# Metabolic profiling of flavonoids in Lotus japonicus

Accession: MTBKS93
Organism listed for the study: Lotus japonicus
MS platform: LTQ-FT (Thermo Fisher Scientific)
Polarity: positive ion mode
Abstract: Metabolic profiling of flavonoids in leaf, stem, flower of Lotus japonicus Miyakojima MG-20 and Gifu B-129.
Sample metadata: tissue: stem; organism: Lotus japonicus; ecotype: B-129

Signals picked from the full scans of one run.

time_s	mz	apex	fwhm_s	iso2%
11	271.1904	3.2e5	4	-
11	1125.6443	1.8e5	2	-
19	1124.6404	3.2e5	4	-
35	235.1803	2.7e5	3	-
35	609.2684	1.9e5	3	-
41	1123.6470	4.3e5	3	-
46	1123.6401	4.4e5	3	-
46	609.2717	1.6e5	3	-
49	1123.6463	4.5e5	2	-
49	1125.6449	1.3e5	4	-
51	609.2654	1.9e5	3	-
54	609.2656	2.0e5	3	-
54	235.1799	1.9e5	3	-
66	1123.6187	5.4e5	5	-
83	235.1818	1.8e5	3	-
92	1123.6429	2.9e5	5	-
93	1123.6031	3.7e5	4	-
97	235.1810	2.0e5	3	-
104	609.2684	1.6e5	3	-
109	1123.6407	4.1e5	5	-
113	609.2657	1.2e5	5	-
119	1123.6319	3.0e5	2	-
119	609.2722	1.4e5	3	-
139	1123.6441	3.5e5	8	-
142	1123.6180	2.7e5	3	-
142	271.1867	1.3e5	3	-
144	1123.6412	2.6e5	3	-
163	609.2659	1.3e5	6	-
177	609.2696	1.7e5	5	-
192	609.2675	1.2e5	5	-
205	1123.6470	2.3e5	4	-
212	1123.6004	2.8e5	3	-
214	1124.6436	1.6e5	5	-
231	1123.6429	2.9e5	3	-
231	271.1879	1.4e5	4	-
245	271.1898	1.5e5	3	-
250	1123.6126	2.0e5	5	-
253	271.1894	1.4e5	3	-
257	271.1876	1.3e5	3	-
259	1123.6364	2.6e5	5	-
279	1123.6091	1.8e5	2	-
317	609.2805	1.2e5	14	-
323	1123.6760	2.0e5	7	25
325	1139.6047	1.6e5	7	-
328	287.1615	2.0e5	3	-
331	1139.6076	1.6e5	2	-
336	1123.6307	1.3e5	4	-
338	287.1619	1.8e5	3	-
346	1139.6514	1.8e5	27	-
348	1139.6061	1.5e5	2	-
358	233.0400	1.9e5	3	-
362	564.2132	1.1e5	7	-
362	455.1160	3.4e5	7	7
364	395.0950	1.4e5	14	-
367	705.1847	1.6e5	7	-
370	219.0283	6.6e5	3	-
370	379.1213	1.1e5	3	-
371	203.0500	4.3e5	3	-
371	212.1114	2.2e5	3	-
373	219.0227	5.2e5	4	-
375	379.1218	1.2e5	3	-
376	1123.6769	1.7e5	19	-
380	378.0323	1.3e5	4	-
381	1124.6804	1.4e5	15	-
382	1139.6504	1.8e5	21	-
382	212.1133	1.6e5	3	-
385	543.1320	1.6e5	12	-
385	381.0840	9.2e5	4	-
389	723.1952	1.3e5	14	-
389	383.0834	1.4e5	3	-
389	522.2026	1.2e5	9	-
390	360.1499	6.7e5	11	2
391	381.0782	1.1e6	11	-
391	235.1820	1.4e5	3	-
392	365.1052	7.3e5	3	-
392	707.2213	1.8e5	16	-
394	704.2128	1.3e5	13	-
400	365.1073	4.0e5	2	-
403	1123.6771	2.0e5	28	-
407	1139.6505	1.6e5	27	40
411	365.1049	2.6e5	3	-
411	1123.6329	2.0e5	4	-
411	1124.6800	1.4e5	28	-
417	249.0384	6.2e5	3	-
417	1123.6454	2.0e5	5	-
418	459.1036	1.2e5	3	-
423	345.0802	1.9e5	3	-
423	228.1341	5.6e5	5	-
424	683.1426	1.3e5	5	-
425	340.1237	2.4e5	6	-
425	667.1688	2.0e5	6	-
425	361.0530	1.6e5	6	-
431	1123.6010	1.4e5	5	-
432	1123.6321	2.0e5	5	-
432	1139.6501	1.9e5	190	29
435	381.1336	1.1e5	4	-
437	1124.6378	1.5e5	3	-
438	609.2702	1.1e5	3	-
439	1123.6361	1.8e5	4	-
450	378.0366	1.4e5	2	-
453	1124.6362	1.1e5	3	-
457	1123.6397	2.4e5	3	-
469	378.0349	1.9e5	3	-
472	609.2718	1.2e5	5	-
476	1123.6316	2.0e5	3	-
556	235.1817	1.6e5	3	-
560	1123.6171	1.9e5	4	-
574	609.2694	1.2e5	3	-
585	1123.6338	2.1e5	5	-
617	1123.6396	1.3e5	4	-
624	378.0342	1.2e5	3	-
629	210.0619	2.8e5	3	-
655	235.1822	1.5e5	3	-
667	1139.6504	1.2e5	29	-
668	235.1777	1.1e5	5	-
672	1124.6036	1.1e5	3	-
674	210.0612	1.2e5	3	-
691	1123.6445	1.9e5	3	-
703	1123.6406	1.8e5	2	-
719	1124.6385	1.2e5	4	-
723	609.2630	1.2e5	4	-
725	1124.6379	1.8e5	2	-
730	1124.6300	1.2e5	3	-
744	1123.6105	2.4e5	4	-
751	1123.6070	1.7e5	3	-
753	235.1779	1.3e5	3	-
760	1124.6279	2.0e5	2	-
768	1139.6504	1.3e5	120	-
784	609.2703	1.2e5	6	-
797	609.2685	1.5e5	4	-
800	1123.6141	2.8e5	4	-
828	1123.6399	1.9e5	8	-
828	609.2669	1.3e5	4	-
840	1123.6465	2.4e5	7	-
850	1123.6380	3.3e5	2	-
856	1123.6138	2.2e5	5	-
863	268.1039	1.7e5	8	-
877	609.2684	1.8e5	4	-
879	641.1902	1.9e5	15	-
888	1123.6363	2.7e5	4	-
888	641.1763	1.6e5	4	-
892	1123.5935	2.6e5	5	-
901	321.0987	2.4e5	5	-
913	321.0987	1.9e5	8	-
914	235.1814	1.2e5	3	-
914	641.1901	5.0e5	8	21
918	641.1733	2.9e5	4	-
918	609.2652	1.3e5	5	-
921	284.1595	1.5e5	3	-
934	1123.6374	1.3e5	3	-
936	609.2719	1.9e5	4	-
941	1123.6454	2.6e5	3	-
951	1123.6120	3.4e5	6	-
962	1123.6380	2.3e5	3	-
967	1124.6477	1.7e5	5	-
972	1123.6395	2.8e5	4	-
976	1123.6310	2.0e5	3	-
978	235.1787	1.2e5	3	-
979	1123.6084	2.1e5	6	-
979	609.2695	1.2e5	4	-
983	1123.6341	3.3e5	3	-
986	609.2673	2.0e5	2	-
989	265.1410	2.2e5	3	-
990	270.0964	1.4e5	3	-
995	609.2703	1.5e5	5	-
998	1123.6089	2.7e5	3	-
998	1123.6481	2.2e5	3	-
1005	1123.6367	2.9e5	2	-
1009	1188.7997	1.4e5	9	26
1020	360.1485	2.2e5	5	-
1047	1124.6402	3.0e5	4	-
1051	1123.6362	2.8e5	5	-
1065	235.1802	1.4e5	3	-
1066	1123.6360	3.2e5	6	-
1066	609.2685	1.2e5	6	-
1077	235.1807	1.1e5	3	-
1093	609.2693	1.7e5	4	-
1099	1123.6422	2.7e5	4	-
1105	1123.6472	2.7e5	4	-
1110	1123.6390	2.7e5	3	-
1112	235.1784	1.4e5	3	-
1113	1123.6392	3.5e5	3	-
1118	1124.6330	2.1e5	5	-
1123	609.2675	1.2e5	6	-
1128	279.1533	1.3e5	3	-
1129	1118.7212	1.3e5	291	-
1133	279.1571	1.6e5	2	-
1135	1124.6368	2.3e5	4	-
1137	1123.6042	4.0e5	4	-
1140	541.2002	2.0e5	19	-
1141	277.1393	3.7e5	21	-
1142	530.2033	1.4e5	3	-
1145	538.1928	3.1e5	7	-
1150	1124.6214	2.3e5	2	-
1151	249.2049	1.7e5	3	-
1158	1123.5963	1.7e5	7	-
1164	238.0916	1.1e5	3	-
1176	609.2654	1.8e5	5	-
1180	538.6934	2.6e5	20	-
1182	541.2002	3.7e5	21	-
1182	298.0685	1.6e5	11	9
1182	530.2029	1.3e5	20	-
1183	519.2182	4.7e5	15	-
1183	546.1779	1.5e5	20	-
1183	1124.6386	2.0e5	5	-
1183	422.1648	1.6e5	9	-
1184	260.1127	2.5e5	19	-
1184	282.0948	1.9e6	3	-
1185	278.1358	7.8e5	3	-
1185	546.6817	1.7e5	5	-
1185	277.1392	1.0e6	20	-
1187	530.7079	2.6e5	3	-
1187	538.1916	5.1e5	21	-
1187	536.2448	1.6e5	20	-
1190	1123.6447	3.5e5	3	-
1191	278.1431	5.0e5	2	-
1193	298.0673	4.2e5	3	-
1195	538.1713	1.2e6	5	-
1197	261.1178	1.5e5	3	-
1204	1123.6144	4.3e5	3	-
1212	1123.6058	4.0e5	4	-
1214	282.0959	1.2e5	3	-
1216	271.1895	1.4e5	3	-
1216	260.1119	3.3e5	4	-
1219	609.2712	1.2e5	3	-
1222	609.2646	1.2e5	4	-
1234	260.1139	4.7e5	3	-
1234	609.2685	1.9e5	3	-
1236	355.0997	1.2e5	3	-
1247	1123.6307	3.0e5	3	-
1248	1123.6079	3.0e5	3	-
1256	260.1132	3.1e5	3	-
1258	1123.6458	2.2e5	2	-
1263	609.2640	1.3e5	6	-
1264	260.1149	3.9e5	3	-
1267	260.1134	3.2e5	3	-
1268	1123.6479	3.7e5	2	-
1270	260.1137	3.3e5	3	-
1279	609.2622	1.7e5	3	-
1282	609.2648	1.3e5	4	-
1286	260.1107	2.2e5	2	-
1297	260.1111	2.2e5	3	-
1297	1124.6388	1.6e5	4	-
1299	1123.6481	5.0e5	4	-
1300	271.1858	1.4e5	2	-
1306	609.2716	1.4e5	3	-
1309	1123.6405	3.4e5	4	-
1311	1118.7210	1.5e5	136	-
1312	260.1138	1.9e5	3	-
1321	271.1869	1.4e5	3	-
1324	235.1827	1.5e5	3	-
1328	1123.6365	4.0e5	3	-
1329	609.2679	1.3e5	3	-
1331	1123.6390	2.9e5	5	-
1334	1222.7834	1.7e5	17	31
1337	235.1804	1.4e5	3	-
1338	609.2686	1.5e5	8	-
1358	1123.6300	5.3e5	5	-
1360	284.1102	5.5e5	16	-
1363	280.1587	2.9e5	2	-
1363	672.7671	1.9e5	3	-
1364	550.2092	1.5e5	15	-
1365	542.7247	1.7e5	15	-
1365	534.2342	1.3e5	16	-
1366	279.1549	6.7e5	15	-
1366	523.2496	4.1e5	13	-
1366	545.2315	3.4e5	13	-
1366	540.2762	1.1e5	14	-
1367	542.2230	3.3e5	16	-
1367	300.0843	2.2e5	16	5
1369	260.1144	3.4e5	3	-
1369	378.0330	1.2e5	3	-
1369	672.7836	2.6e5	15	-
1372	1123.6154	5.0e5	3	-
1372	280.1499	3.0e5	5	-
1375	609.2806	2.9e5	36	-
1375	378.1392	1.6e5	5	-
1376	743.2000	1.2e5	8	-
1377	1123.6307	4.3e5	3	-
1377	609.2728	1.7e5	3	-
1378	279.1647	6.6e5	4	-
1381	260.1145	2.5e5	3	-
1383	1123.6000	4.2e5	3	-
1388	260.1146	2.7e5	3	-
1389	474.1729	1.3e5	11	-
1394	474.1663	1.5e5	4	-
1398	235.1817	1.7e5	3	-
1413	271.1887	1.3e5	3	-
1414	1123.6351	3.9e5	5	-
1429	609.2642	1.3e5	4	-
1432	224.1865	1.2e5	3	-
1436	609.2669	1.1e5	2	-
1440	271.1874	1.4e5	3	-
1440	609.2722	1.2e5	4	-
1443	235.1825	1.3e5	3	-
1444	609.2723	1.4e5	3	-
1446	609.2702	1.6e5	3	-
1452	609.2713	1.4e5	4	-
1454	1123.6414	3.7e5	4	-
1454	235.1804	1.6e5	3	-
1456	609.2715	1.3e5	3	-
1459	1139.5965	1.2e5	3	-
1461	1124.6353	2.5e5	7	-
1479	1139.5792	1.1e5	7	-
1482	1139.6500	1.8e5	208	-
1485	409.1868	2.1e5	10	-
1485	205.0969	1.9e5	4	-
1486	609.1922	1.9e5	3	-
1487	609.2697	2.2e5	5	-
1488	378.0338	1.4e5	14	-
1489	623.2079	3.6e5	10	-
1491	205.0949	6.7e6	3	-
1491	1123.6353	2.7e5	5	-
1497	206.0990	2.8e5	3	-
1497	1123.6312	2.7e5	6	-
1503	611.1603	2.2e5	21	-
1504	205.0987	3.1e5	3	-
1504	611.1463	1.6e5	3	-
1507	205.0959	1.8e5	3	-
1507	611.1517	1.4e5	3	-
1513	609.2695	1.4e5	4	-
1524	609.2680	2.0e5	4	-
1524	1139.5707	1.5e5	4	-
1530	1125.6439	1.6e5	3	-
1534	1123.6379	5.1e5	5	-
1536	609.2693	1.8e5	3	-
1543	609.2677	1.9e5	3	-
1551	1123.6180	3.9e5	3	-
1553	1123.6413	4.7e5	5	-
1559	609.2728	1.4e5	3	-
1561	1123.6423	3.0e5	3	-
1566	1125.6218	1.3e5	5	-
1572	235.1789	1.5e5	3	-
1579	1118.7213	2.5e5	12	26
1581	1124.6812	7.5e5	14	-
1581	449.1143	5.1e5	4	-
1586	224.1849	1.4e5	4	-
1586	451.1179	1.1e5	3	-
1587	449.1164	2.0e6	3	-
1589	450.1103	5.1e5	22	-
1591	449.1074	2.8e6	18	-
1593	1123.6428	4.0e5	3	-
1593	451.1187	1.4e5	3	-
1594	449.0796	2.7e6	4	-
1594	224.5539	1.4e5	22	-
1596	451.1156	1.2e5	3	-
1598	449.0889	2.7e6	3	-
1598	451.1103	1.6e5	3	-
1602	449.1229	1.8e6	4	-
1602	609.2680	1.1e5	3	-
1604	449.1147	1.4e6	4	-
1610	449.1140	9.4e5	3	-
1610	1123.6422	2.5e5	4	-
1611	439.1571	2.1e5	10	-
1614	434.2020	2.4e5	10	-
1617	271.1896	1.5e5	3	-
1624	609.2652	1.2e5	4	-
1626	235.1821	1.5e5	3	-
1628	741.2231	1.5e5	8	9
1633	271.1892	1.4e5	3	-
1634	235.1816	1.7e5	3	-
1636	449.0807	1.1e6	3	-
1639	376.0368	2.0e5	3	-
1641	456.1211	1.3e5	4	-
1642	433.1339	9.5e5	9	2
1642	455.1164	2.3e5	10	-
1642	1123.6369	3.1e5	3	-
1644	378.0354	1.4e5	11	-
1648	1123.6464	4.4e5	6	-
1648	449.0926	3.6e5	2	-
1652	363.1397	3.4e5	11	-
1652	346.1131	1.3e5	12	-
1653	364.1447	1.6e5	3	-
1654	1123.6452	3.8e5	3	-
1666	773.2130	7.6e5	8	9
1669	609.2710	1.6e5	3	-
1669	376.0375	1.4e5	11	-
1671	1123.6429	3.5e5	3	-
1671	477.1794	1.4e5	10	-
1672	934.3181	3.6e5	8	15
1673	476.1761	6.7e5	10	-
1675	609.2698	1.2e5	3	-
1676	481.1308	1.5e5	10	-
1681	609.2680	1.4e5	3	-
1690	609.2667	1.4e5	3	-
1691	1101.3880	1.2e5	4	-
1697	1123.6344	3.7e5	4	-
1697	609.2663	1.6e5	3	-
1705	1123.6388	3.9e5	2	-
1705	1124.6609	3.4e5	4	-
1706	419.0974	4.0e5	12	-
1707	271.1902	1.7e5	3	-
1712	420.0999	1.2e5	5	-
1713	1123.6405	4.9e5	4	-
1713	609.2686	1.5e5	4	-
1719	1123.6005	3.7e5	3	-
1719	235.1812	1.5e5	3	-
1722	759.1440	1.2e5	10	-
1724	380.0335	1.9e5	3	-
1725	1124.6229	1.1e5	4	-
